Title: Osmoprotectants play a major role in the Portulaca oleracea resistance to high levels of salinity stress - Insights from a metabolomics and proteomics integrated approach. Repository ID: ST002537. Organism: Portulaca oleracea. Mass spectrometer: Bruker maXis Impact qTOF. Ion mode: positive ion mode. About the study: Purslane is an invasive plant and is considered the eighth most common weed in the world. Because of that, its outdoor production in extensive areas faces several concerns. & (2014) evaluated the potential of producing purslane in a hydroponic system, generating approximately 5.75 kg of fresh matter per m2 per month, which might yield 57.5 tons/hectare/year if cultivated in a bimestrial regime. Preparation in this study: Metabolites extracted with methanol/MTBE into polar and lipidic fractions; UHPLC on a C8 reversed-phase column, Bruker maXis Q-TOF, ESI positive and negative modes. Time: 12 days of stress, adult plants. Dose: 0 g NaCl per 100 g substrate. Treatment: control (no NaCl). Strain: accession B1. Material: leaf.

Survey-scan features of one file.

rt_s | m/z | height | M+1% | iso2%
1024 | 265.9 | 2.1e3 | - | -
1024 | 222.1 | 2.1e3 | - | -
1024 | 301.9 | 2.0e3 | - | -
1024 | 135.0 | 1.9e3 | - | -
1024 | 336.9 | 1.4e3 | - | -
1024 | 263.9 | 3.0e3 | - | -
1024 | 95.0 | 2.9e3 | - | -
1024 | 334.9 | 2.5e3 | - | -
1024 | 295.9 | 2.2e3 | - | -
1024 | 297.9 | 2.2e3 | - | -
1024 | 174.0 | 2.0e3 | - | -
1024 | 204.0 | 1.8e3 | - | -
1024 | 244.9 | 1.8e3 | - | -
1024 | 212.1 | 1.7e3 | - | -
1024 | 130.0 | 1.7e3 | - | -
1025 | 289.0 | 3.0e3 | - | -
1025 | 120.0 | 2.9e3 | - | -
1025 | 307.9 | 2.9e3 | - | -
1025 | 118.5 | 2.4e3 | - | -
1025 | 232.9 | 2.4e3 | - | -
1025 | 176.0 | 2.2e3 | - | -
1025 | 331.9 | 2.2e3 | - | -
1025 | 289.9 | 2.1e3 | - | -
1025 | 79.5 | 2.1e3 | - | -
1025 | 273.9 | 1.5e3 | - | -
1025 | 121.0 | 3.0e3 | - | -
1025 | 143.0 | 2.9e3 | - | -
1025 | 157.0 | 2.8e3 | - | -
1025 | 290.9 | 2.7e3 | - | -
1025 | 126.0 | 2.7e3 | - | -
1025 | 78.5 | 2.2e3 | - | -
1025 | 161.0 | 2.2e3 | - | -
1025 | 266.9 | 1.4e3 | - | -
1025 | 108.0 | 3.0e3 | - | -
1025 | 116.5 | 2.4e3 | - | -
1025 | 278.9 | 2.1e3 | - | -
1025 | 200.0 | 2.1e3 | - | -
1025 | 115.5 | 2.0e3 | - | -
1026 | 91.0 | 2.6e3 | - | -
1026 | 105.5 | 2.6e3 | - | -
1026 | 147.0 | 2.3e3 | - | -
1026 | 299.9 | 1.7e3 | - | -
1026 | 179.0 | 2.8e3 | - | -
1026 | 128.0 | 2.0e3 | - | -
1026 | 253.0 | 1.9e3 | - | -
1026 | 318.9 | 1.8e3 | - | -
1026 | 170.0 | 1.3e3 | - | -
1026 | 197.0 | 2.1e3 | - | -
1026 | 161.0 | 1.6e3 | - | -
1027 | 276.9 | 1.7e3 | - | -
1027 | 300.9 | 1.6e3 | - | -
1027 | 258.9 | 1.1e3 | - | -
1027 | 175.0 | 1.2e3 | - | -
1027 | 123.0 | 1.6e3 | - | -
1028 | 318.9 | 2.3e3 | - | -
1028 | 131.0 | 1.9e3 | - | -
1028 | 271.9 | 1.6e3 | - | -
1028 | 184.0 | 1.3e3 | - | -
1029 | 179.0 | 2.3e3 | - | -
1029 | 151.9 | 2.1e3 | - | -
1029 | 172.0 | 2.4e3 | - | -
1029 | 225.1 | 1.6e3 | - | -
1029 | 149.0 | 1.6e3 | - | -
1029 | 190.0 | 1.5e3 | - | -
1030 | 172.0 | 1.9e3 | - | -
1030 | 104.5 | 2.7e3 | - | -
1030 | 175.0 | 1.4e3 | - | -
1031 | 161.0 | 2.1e3 | - | -
1031 | 228.0 | 1.3e3 | - | -
1031 | 323.9 | 1.8e3 | - | -
1032 | 196.0 | 2.7e3 | - | -
1032 | 277.9 | 1.2e3 | - | -
1032 | 287.9 | 2.6e3 | - | -
1032 | 177.0 | 2.3e3 | - | -
1032 | 275.9 | 2.0e3 | - | -
1033 | 172.0 | 2.7e3 | - | -
1033 | 282.9 | 2.4e3 | - | -
1033 | 200.0 | 2.4e3 | - | -
1033 | 426.8 | 2.0e3 | - | -
1033 | 83.0 | 2.1e3 | - | -
1033 | 158.0 | 1.9e3 | - | -
1034 | 202.0 | 1.5e3 | - | -
1034 | 381.8 | 1.3e3 | - | -
1034 | 338.0 | 2.6e3 | - | -
1034 | 147.0 | 1.4e3 | - | -
1035 | 204.0 | 2.9e3 | - | -
1035 | 115.0 | 1.8e3 | - | -
1035 | 167.0 | 2.3e3 | - | -
1036 | 151.9 | 2.6e3 | - | -
1036 | 149.0 | 1.9e3 | - | -
1036 | 271.8 | 1.7e3 | - | -
1036 | 313.9 | 2.4e3 | - | -
1036 | 109.0 | 1.2e3 | - | -
1037 | 190.0 | 2.1e3 | - | -
1037 | 293.9 | 1.3e3 | - | -
1038 | 162.0 | 1.9e3 | - | -
1038 | 103.0 | 1.6e3 | - | -
1038 | 237.0 | 1.6e3 | - | -
1039 | 174.0 | 2.2e3 | - | -
1040 | 241.9 | 2.6e3 | - | -
1040 | 231.9 | 1.9e3 | - | -
1040 | 149.0 | 1.4e3 | - | -
1040 | 200.0 | 1.4e3 | - | -
1040 | 161.0 | 1.4e3 | - | -
1041 | 275.9 | 1.9e3 | - | -
1042 | 381.8 | 1.4e3 | - | -
1042 | 287.9 | 1.3e3 | - | -
1043 | 179.0 | 1.9e3 | - | -
1043 | 149.0 | 1.5e3 | - | -
1044 | 176.0 | 2.4e3 | - | -
1044 | 426.8 | 2.1e3 | - | -
1044 | 471.8 | 1.7e3 | - | -
1044 | 276.9 | 2.7e3 | - | -
1044 | 184.0 | 1.7e3 | - | -
1044 | 115.0 | 1.5e3 | - | -
1045 | 149.0 | 1.9e3 | - | -
1045 | 338.0 | 2.3e3 | - | -
1046 | 305.9 | 2.1e3 | - | -
1046 | 116.0 | 1.4e3 | - | -
1047 | 204.0 | 2.9e3 | - | -
1047 | 200.0 | 1.9e3 | - | -
1047 | 246.9 | 1.6e3 | - | -
1047 | 287.9 | 1.3e3 | - | -
1048 | 183.0 | 2.8e3 | - | -
1048 | 237.0 | 1.4e3 | - | -
1048 | 282.9 | 1.6e3 | - | -
1049 | 158.0 | 1.3e3 | - | -
1049 | 183.0 | 2.2e3 | - | -
1050 | 102.1 | 2.9e3 | - | -
1050 | 98.0 | 2.7e3 | - | -
1052 | 98.0 | 2.3e3 | - | -
1053 | 282.9 | 1.5e3 | - | -
1053 | 144.0 | 1.4e3 | - | -
1053 | 149.0 | 1.7e3 | - | -
1054 | 264.9 | 2.3e3 | - | -
1054 | 100.9 | 1.8e3 | - | -
1054 | 98.0 | 2.3e3 | - | -
1057 | 86.5 | 1.7e3 | - | -
1057 | 103.1 | 1.7e3 | - | -
1058 | 97.5 | 1.6e3 | - | -
1059 | 194.1 | 1.9e3 | - | -
1060 | 119.0 | 1.7e3 | - | -
1060 | 276.9 | 1.2e3 | - | -
1061 | 94.0 | 1.8e3 | - | -
1064 | 338.0 | 1.6e3 | - | -
1064 | 174.0 | 1.5e3 | - | -
1065 | 149.0 | 1.6e3 | - | -
1069 | 119.1 | 1.4e3 | - | -
1070 | 149.0 | 2.5e3 | - | -
1072 | 164.0 | 1.4e3 | - | -
1074 | 95.0 | 1.6e3 | - | -
1075 | 105.0 | 1.5e3 | - | -
1077 | 105.0 | 1.4e3 | - | -
1077 | 196.0 | 1.2e3 | - | -
1078 | 96.5 | 1.6e3 | - | -
1078 | 104.5 | 1.4e3 | - | -
1082 | 105.0 | 1.9e3 | - | -
1082 | 146.0 | 1.1e3 | - | -
1084 | 149.0 | 2.0e3 | - | -
1084 | 99.5 | 1.4e3 | - | -
1085 | 178.0 | 1.4e3 | - | -
1086 | 146.0 | 1.2e3 | - | -
1086 | 96.5 | 2.0e3 | - | -
1086 | 119.1 | 1.9e3 | - | -
1087 | 108.5 | 1.6e3 | - | -
1091 | 99.5 | 1.5e3 | - | -
1094 | 96.5 | 1.8e3 | - | -
1094 | 178.0 | 1.3e3 | - | -
1094 | 149.0 | 2.6e3 | - | -
1095 | 219.0 | 1.3e3 | - | -
1102 | 97.0 | 2.0e3 | - | -
1105 | 219.0 | 1.1e3 | - | -
1107 | 135.9 | 1.2e3 | - | -
1109 | 107.0 | 1.6e3 | - | -
1110 | 178.0 | 1.3e3 | - | -
1110 | 105.0 | 2.3e3 | - | -
1111 | 96.5 | 1.7e3 | - | -
1113 | 131.0 | 1.5e3 | - | -
1117 | 119.1 | 1.7e3 | - | -
1117 | 135.9 | 1.3e3 | - | -
1125 | 96.5 | 1.6e3 | - | -
1128 | 102.1 | 1.6e3 | - | -
1129 | 114.0 | 1.7e3 | - | -
1132 | 119.1 | 1.8e3 | - | -
1134 | 96.5 | 1.5e3 | - | -
1137 | 119.1 | 1.6e3 | - | -
1138 | 102.1 | 1.4e3 | - | -
1145 | 96.5 | 2.0e3 | - | -
1147 | 98.5 | 1.3e3 | - | -
1150 | 135.9 | 1.2e3 | - | -
1152 | 114.0 | 1.2e3 | - | -
1155 | 205.0 | 1.5e3 | - | -
1161 | 105.0 | 2.3e3 | - | -
1162 | 119.1 | 1.6e3 | - | -
1169 | 175.0 | 1.3e3 | - | -
1171 | 205.0 | 1.1e3 | - | -
1173 | 96.5 | 1.8e3 | - | -
1175 | 102.1 | 1.4e3 | - | -
1176 | 238.0 | 1.6e3 | - | -
1178 | 205.0 | 1.4e3 | - | -
1180 | 220.0 | 1.6e3 | - | -
1183 | 205.0 | 1.1e3 | - | -
1183 | 238.0 | 1.5e3 | - | -
1191 | 238.0 | 1.3e3 | - | -
1191 | 87.0 | 1.7e3 | - | -
1192 | 220.0 | 1.5e3 | - | -
1192 | 119.1 | 1.8e3 | - | -
1195 | 87.0 | 1.3e3 | - | -
1199 | 205.0 | 1.2e3 | - | -
